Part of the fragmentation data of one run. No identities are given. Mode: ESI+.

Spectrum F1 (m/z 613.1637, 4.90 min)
(567.185 66); (409.186 43); (395.056 117); (394.061 204); (393.051 1000); (377.189 60); (377.043 68); (376.040 135); (375.176 76); (375.039 697)
(356.131 41); (337.031 46); (323.094 71); (315.094 41); (314.098 93); (313.094 81); (299.070 46); (295.083 180); (294.981 68); (289.027 75)
(271.014 111); (262.111 42); (261.106 137); (259.968 52); (215.019 96); (207.131 44); (163.072 65); (134.996 43)

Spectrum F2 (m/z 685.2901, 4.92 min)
(652.001 62); (467.195 59); (466.181 173); (465.175 505); (449.270 65); (448.997 56); (448.143 52); (447.232 56); (447.167 315); (445.225 206)
(393.047 73); (388.208 56); (387.204 134); (372.176 51); (371.274 60); (371.228 329); (371.112 64); (369.190 64); (355.223 117); (354.228 172)
(353.227 1000); (337.097 66); (313.094 170); (295.088 80); (271.140 84); (261.110 144); (215.020 92); (195.100 61)

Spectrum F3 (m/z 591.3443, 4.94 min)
(589.289 32); (373.219 45); (372.227 40); (371.228 151); (365.133 37); (355.212 54); (354.232 193); (353.226 896); (351.201 35); (337.103 103)
(336.212 39); (335.203 57); (262.110 169); (261.107 1000); (231.102 35); (149.052 31)

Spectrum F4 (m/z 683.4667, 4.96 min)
(485.161 35); (445.225 42); (443.663 35); (443.197 48); (409.056 35); (388.210 49); (387.204 129); (383.080 34); (376.239 34); (372.230 77)
(371.225 231); (369.195 78); (367.137 165); (366.137 402); (365.136 372); (355.232 41); (354.229 259); (353.227 1000); (351.210 46); (339.107 60)
(338.108 233); (337.103 301); (323.092 32); (320.181 34); (303.185 33); (253.128 48); (151.069 87); (131.044 34)

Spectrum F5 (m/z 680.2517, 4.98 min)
(371.227 30); (367.140 49); (366.137 193); (365.135 1000); (353.225 72); (338.104 112); (337.103 442)

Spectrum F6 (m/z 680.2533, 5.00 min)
(366.137 235); (365.133 1000); (338.107 99); (337.103 525)

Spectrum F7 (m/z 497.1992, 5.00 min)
(497.198 88); (438.173 55); (437.173 138); (377.150 79); (317.136 76); (262.111 70); (261.107 1000); (260.094 42); (259.092 354); (257.113 67)
(175.108 72); (142.071 37); (131.080 31); (117.065 32)

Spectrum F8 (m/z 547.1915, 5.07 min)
(338.105 104); (337.103 1000); (233.077 144)

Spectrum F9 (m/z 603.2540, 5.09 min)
(367.139 33); (366.137 132); (365.135 1000); (337.100 43); (262.111 42); (261.105 188); (260.091 51); (259.091 239)

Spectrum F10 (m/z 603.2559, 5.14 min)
(463.022 39); (367.149 42); (366.202 33); (366.136 428); (365.133 1000); (337.097 101); (291.155 34); (262.107 60); (261.105 205); (259.094 105)
(182.066 34); (107.079 35)

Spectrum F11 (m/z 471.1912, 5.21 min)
(471.187 339); (417.232 89); (352.192 96); (337.106 157); (323.681 107); (303.114 103); (301.093 129); (279.072 90); (277.107 102); (268.115 118)
(263.080 326); (262.108 184); (261.157 136); (261.107 1000); (259.082 108); (245.159 105); (245.063 340); (235.124 128); (234.089 109); (233.075 681)
(231.107 94); (227.056 238); (209.047 151); (189.162 121); (189.106 169); (133.064 86); (105.100 108); (105.028 116)

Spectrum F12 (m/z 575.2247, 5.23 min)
(366.137 47); (365.134 263); (338.105 223); (337.102 1000); (262.113 63); (261.107 451); (143.085 30)

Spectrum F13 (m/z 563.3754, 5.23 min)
(563.375 1000); (561.340 54); (505.264 20); (450.539 18); (421.243 17); (410.219 20); (409.145 18); (391.229 24); (386.983 18); (365.136 24)
(363.211 23); (353.222 25); (351.212 20); (337.104 160); (325.220 17); (321.204 20); (308.098 27); (303.157 18); (293.174 19); (291.153 34)
(263.137 17); (257.090 19); (247.087 23); (217.101 17); (183.109 27); (167.004 18); (127.074 24); (110.067 17)

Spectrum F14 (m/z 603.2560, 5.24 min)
(393.072 42); (366.137 234); (365.133 1000); (337.104 201); (317.125 39); (271.187 30); (262.118 46); (261.108 191); (149.053 45); (107.049 35)

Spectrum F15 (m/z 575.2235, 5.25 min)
(366.138 101); (365.133 262); (338.108 181); (337.102 1000); (262.109 111); (261.106 304); (233.077 36); (143.081 45)

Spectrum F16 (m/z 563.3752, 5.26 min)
(563.377 1000); (561.346 91); (476.185 40); (451.470 35); (412.488 30); (410.096 33); (371.202 30); (365.221 31); (365.131 92); (351.200 33)
(337.105 214); (305.093 35); (293.134 30); (267.112 39); (261.108 57); (257.153 30); (250.205 37); (243.135 45); (233.092 49); (201.126 37)
(200.039 39); (195.030 40); (191.060 35); (166.120 41); (160.895 35); (147.077 43); (131.085 34); (95.046 53)

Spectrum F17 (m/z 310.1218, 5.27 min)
(273.090 56); (247.092 51); (215.025 79); (208.070 51); (200.048 59); (184.963 65); (184.925 60); (182.052 51); (178.998 50); (173.056 78)
(167.955 64); (166.956 721); (164.108 64); (153.090 55); (152.039 60); (151.133 51); (133.030 81); (120.034 46); (118.028 270); (118.007 53)
(117.013 53); (116.012 1000); (107.081 50); (105.064 75); (105.029 131); (100.018 128); (86.987 110); (84.955 49)

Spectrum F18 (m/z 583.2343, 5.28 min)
(583.240 1000); (525.223 130); (524.218 346); (523.211 784); (464.199 277); (463.196 686); (439.228 84); (404.172 90); (403.175 179); (403.112 78)
(337.104 351); (283.125 166); (268.173 84); (267.156 165); (265.092 84); (261.146 250); (261.100 123); (259.191 79); (241.114 101); (208.942 80)
(201.127 693); (199.933 82); (184.068 97); (183.113 145); (143.083 230); (121.061 120); (105.133 94); (94.062 86)

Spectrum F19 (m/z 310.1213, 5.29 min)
(218.862 61); (215.029 83); (184.962 84); (183.117 61); (172.114 58); (172.041 68); (168.946 66); (166.952 902); (156.077 54); (153.088 55)
(148.004 52); (138.024 56); (135.109 57); (131.084 57); (122.067 69); (119.086 65); (118.029 383); (116.012 1000); (109.059 67); (105.028 58)
(102.979 82); (102.964 58); (102.013 60); (100.025 141); (98.987 53); (86.987 54); (83.042 52); (82.984 60)

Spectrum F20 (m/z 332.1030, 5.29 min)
(150.059 109); (149.056 1000); (106.031 47); (105.029 688)

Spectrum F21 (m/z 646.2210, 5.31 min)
(643.385 54); (517.157 55); (493.236 54); (440.998 82); (366.137 85); (365.133 269); (342.989 53); (342.955 50); (338.188 59); (337.104 420)
(334.100 75); (333.166 65); (333.104 171); (332.104 835); (331.102 65); (330.098 49); (315.124 88); (274.052 66); (267.058 51); (197.129 59)
(177.025 275); (163.067 49); (160.088 56); (150.058 70); (149.057 1000); (140.013 136); (123.075 60); (112.074 51)

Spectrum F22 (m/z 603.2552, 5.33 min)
(367.132 40); (366.138 279); (365.134 1000); (289.142 74); (262.110 40); (261.109 176); (227.136 33); (165.127 33); (149.054 34)

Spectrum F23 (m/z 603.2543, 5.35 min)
(366.135 222); (365.133 1000); (337.103 81); (291.188 33); (262.110 38); (261.109 305); (243.108 35); (149.055 40)

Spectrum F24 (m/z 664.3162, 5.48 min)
(467.229 49); (365.135 154); (354.100 176); (353.098 1000); (350.204 46); (349.198 122); (347.180 53); (347.144 43); (339.102 41); (337.104 580)
(321.201 87); (288.164 52); (287.165 66); (267.064 41); (234.071 41); (228.159 50); (227.140 226); (224.137 43); (216.920 41); (191.076 40)
(184.068 42); (169.099 104); (163.075 62); (161.096 44); (157.095 79); (151.069 44); (128.058 64); (95.046 50)

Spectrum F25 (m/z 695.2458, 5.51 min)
(366.138 161); (365.134 1000); (355.100 33); (354.098 125); (353.097 817); (337.102 76)

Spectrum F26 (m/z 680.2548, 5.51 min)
(366.139 112); (365.134 500); (354.101 109); (353.098 1000); (338.108 42); (337.102 202)

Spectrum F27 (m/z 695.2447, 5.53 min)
(367.145 39); (366.137 161); (365.135 1000); (354.101 118); (353.098 958); (337.108 37)

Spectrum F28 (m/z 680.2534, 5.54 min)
(366.135 200); (365.134 1000); (354.103 68); (353.099 702); (338.105 112); (337.102 397)

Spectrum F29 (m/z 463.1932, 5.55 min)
(463.191 1000); (461.251 47); (420.217 45); (401.231 50); (383.157 60); (351.213 52); (348.131 71); (347.099 170); (322.224 46); (319.053 57)
(319.010 51); (317.177 55); (281.001 48); (263.062 50); (261.140 67); (261.108 56); (239.126 61); (233.071 72); (227.127 56); (213.110 46)
(207.093 50); (205.126 49); (202.102 46); (172.942 52); (170.044 47); (165.078 78); (158.104 55); (117.064 49)

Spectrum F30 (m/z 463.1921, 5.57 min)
(463.191 1000); (398.654 48); (355.969 51); (348.116 58); (347.110 388); (339.256 45); (331.209 40); (285.026 40); (279.992 32); (261.110 52)
(251.117 36); (244.204 30); (244.111 44); (243.120 30); (233.075 148); (232.114 41); (229.105 31); (227.065 38); (203.105 38); (197.129 30)
(149.053 120); (144.088 44); (139.074 44); (136.073 31); (134.066 44); (131.080 32); (95.081 33); (81.063 43)

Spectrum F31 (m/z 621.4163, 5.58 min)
(621.417 1000); (619.408 76); (619.346 76); (618.327 77); (602.203 74); (557.163 74); (541.002 86); (444.136 89); (427.119 83); (417.093 71)
(408.982 71); (406.205 83); (392.067 75); (365.134 138); (355.100 80); (353.100 189); (338.113 91); (337.102 381); (327.062 77); (324.888 82)
(309.169 83); (307.184 73); (305.206 183); (277.172 156); (253.161 84); (244.148 74); (165.086 80); (149.056 166)

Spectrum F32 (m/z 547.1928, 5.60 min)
(545.355 32); (391.050 34); (338.110 168); (337.102 1000); (335.214 44); (261.105 36); (233.077 113)

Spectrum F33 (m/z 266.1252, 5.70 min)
(237.060 1000); (229.039 124); (227.005 97); (225.063 162); (221.068 186); (220.054 122); (219.052 558); (210.005 83); (208.096 82); (208.050 85)
(201.037 179); (187.021 81); (182.948 86); (180.994 127); (169.058 88); (167.052 88); (165.040 127); (157.048 149); (155.067 109); (149.044 112)
(144.974 151); (139.999 79); (126.967 160); (118.995 107); (117.011 156); (99.002 480); (89.019 501); (85.995 88)

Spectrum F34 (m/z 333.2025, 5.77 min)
(150.059 199); (149.056 1000); (106.032 46); (105.029 760)

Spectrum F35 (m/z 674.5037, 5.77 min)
(459.274 91); (456.206 62); (454.260 67); (441.255 71); (437.197 63); (365.134 1000); (363.211 74); (359.146 156); (357.165 72); (343.152 134)
(337.102 459); (335.222 76); (253.160 69); (242.112 67); (231.103 70); (214.138 61); (195.172 69); (189.112 79); (168.108 65); (164.075 64)
(163.073 557); (161.997 71); (154.021 66); (149.057 85); (134.072 60); (130.074 70); (105.025 80); (83.081 78)

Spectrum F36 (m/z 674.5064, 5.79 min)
(672.903 63); (639.473 70); (522.124 72); (457.314 73); (451.245 88); (439.284 63); (437.995 61); (437.123 66); (389.281 68); (365.135 1000)
(360.233 73); (359.138 63); (343.148 71); (337.103 449); (269.086 66); (243.137 118); (233.169 109); (208.112 63); (189.087 61); (177.113 199)
(164.081 73); (163.073 508); (157.097 80); (149.087 73); (149.056 351); (133.078 61); (117.086 75); (115.073 61)

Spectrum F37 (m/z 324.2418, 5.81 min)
(324.240 652); (295.195 37); (294.193 92); (281.183 161); (280.179 1000); (176.124 48); (175.120 478); (159.086 45); (150.125 94); (131.059 39)
(122.097 48)

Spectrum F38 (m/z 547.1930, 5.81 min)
(339.108 54); (338.108 252); (337.103 1000); (261.109 37); (233.073 129)

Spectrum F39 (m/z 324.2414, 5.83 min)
(324.240 586); (295.196 37); (294.195 155); (281.184 162); (280.178 1000); (266.174 35); (176.120 34); (175.120 379); (150.124 80); (131.057 51)
(106.062 31)

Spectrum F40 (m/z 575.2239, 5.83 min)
(366.141 50); (365.133 323); (338.104 173); (337.102 1000); (262.115 46); (261.107 447); (233.077 58)

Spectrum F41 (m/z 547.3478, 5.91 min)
(545.335 34); (387.235 52); (338.106 215); (337.102 1000); (233.076 188); (125.092 44); (97.094 34)

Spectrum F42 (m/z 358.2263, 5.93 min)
(358.225 1000); (346.165 33); (344.203 28); (343.198 170); (342.195 348); (328.185 11); (315.187 22); (313.164 20); (302.171 15); (301.172 14)
(298.144 14); (272.137 13); (270.123 11); (251.148 14); (238.139 18); (237.135 29); (222.114 12); (191.069 15); (163.071 42); (147.038 23)
(105.065 12); (105.029 136); (91.050 16)

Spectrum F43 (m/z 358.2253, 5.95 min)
(358.225 1000); (346.164 20); (344.205 26); (343.199 175); (342.193 431); (327.174 18); (314.169 16); (301.168 14); (237.135 34); (163.072 62)
(147.040 31); (105.029 137)

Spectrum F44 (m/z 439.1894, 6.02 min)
(439.191 1000); (437.173 51); (429.826 39); (403.242 38); (379.193 44); (378.156 42); (338.101 54); (328.243 42); (321.099 45); (313.091 49)
(287.255 43); (281.105 39); (263.183 39); (263.148 41); (260.134 45); (256.036 37); (241.115 38); (233.076 56); (215.017 69); (209.091 43)
(201.022 46); (197.124 47); (189.007 39); (163.072 56); (162.977 66); (159.037 38); (149.044 40); (126.095 46)

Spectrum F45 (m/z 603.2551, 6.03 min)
(441.944 59); (435.286 68); (425.256 51); (397.222 59); (394.050 58); (379.111 76); (373.087 65); (369.094 63); (367.146 79); (366.136 176)
(365.134 1000); (364.993 68); (337.101 131); (319.092 55); (296.104 50); (280.201 64); (261.108 407); (253.137 64); (228.129 68); (227.122 169)
(217.041 184); (215.001 57); (191.113 54); (171.094 55); (159.108 57); (133.082 53); (125.097 62); (101.052 64)

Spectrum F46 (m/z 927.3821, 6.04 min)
(927.383 1000); (925.379 21); (924.020 60); (923.010 71); (869.366 29); (868.363 88); (867.366 156); (808.342 20); (807.341 43); (763.352 15)
(747.317 15); (726.345 13); (627.297 15); (613.307 24); (485.258 14); (426.229 30); (425.226 59); (369.081 21); (368.214 14); (351.194 16)
(341.232 15); (337.098 31); (306.195 24); (247.143 14); (213.127 14); (201.115 15); (167.102 15); (107.109 13)

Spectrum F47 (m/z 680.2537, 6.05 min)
(369.089 120); (366.138 198); (365.135 1000); (365.100 244); (338.105 171); (337.102 980); (217.044 243); (181.045 35); (149.057 47)

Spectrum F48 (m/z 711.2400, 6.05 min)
(395.158 70); (370.100 33); (369.090 402); (367.141 65); (367.099 44); (366.136 261); (366.102 92); (365.133 1000); (365.099 192); (337.101 31)
(217.045 368); (181.049 70); (149.057 114)

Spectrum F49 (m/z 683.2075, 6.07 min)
(680.452 40); (437.196 71); (370.096 30); (369.090 143); (367.138 74); (366.138 340); (366.099 47); (365.134 316); (365.093 73); (339.103 55)
(338.106 328); (337.103 1000); (335.219 31); (219.216 34); (218.048 33); (217.045 258); (149.059 50)

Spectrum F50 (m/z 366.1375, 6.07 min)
(366.135 52); (353.130 32); (343.090 31); (333.241 38); (321.186 31); (283.112 32); (249.043 33); (217.046 53); (215.025 56); (181.045 44)
(177.051 31); (167.102 31); (163.076 31); (152.990 51); (150.060 101); (149.056 638); (134.101 39); (119.102 35); (106.068 36); (106.029 93)
(105.029 1000); (95.078 36)

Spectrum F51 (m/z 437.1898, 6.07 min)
(437.184 1000); (418.340 21); (360.139 215); (357.224 34); (357.154 21); (355.214 31); (325.154 22); (303.118 38); (301.090 20); (285.021 28)
(261.100 28); (225.055 23); (219.067 20); (215.026 21); (211.062 24); (207.044 22); (202.046 20); (197.011 26); (178.998 45); (169.055 24)
(155.105 26); (151.033 39); (125.054 25); (123.115 22); (122.072 24); (121.090 33); (119.083 47); (106.031 20)

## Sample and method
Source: Homo sapiens
Instrument: maXis
Study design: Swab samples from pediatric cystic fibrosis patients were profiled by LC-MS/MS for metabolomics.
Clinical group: pediatric cystic fibrosis
Method: maXis LC-MS/MS
Project: Pediatric CF samples
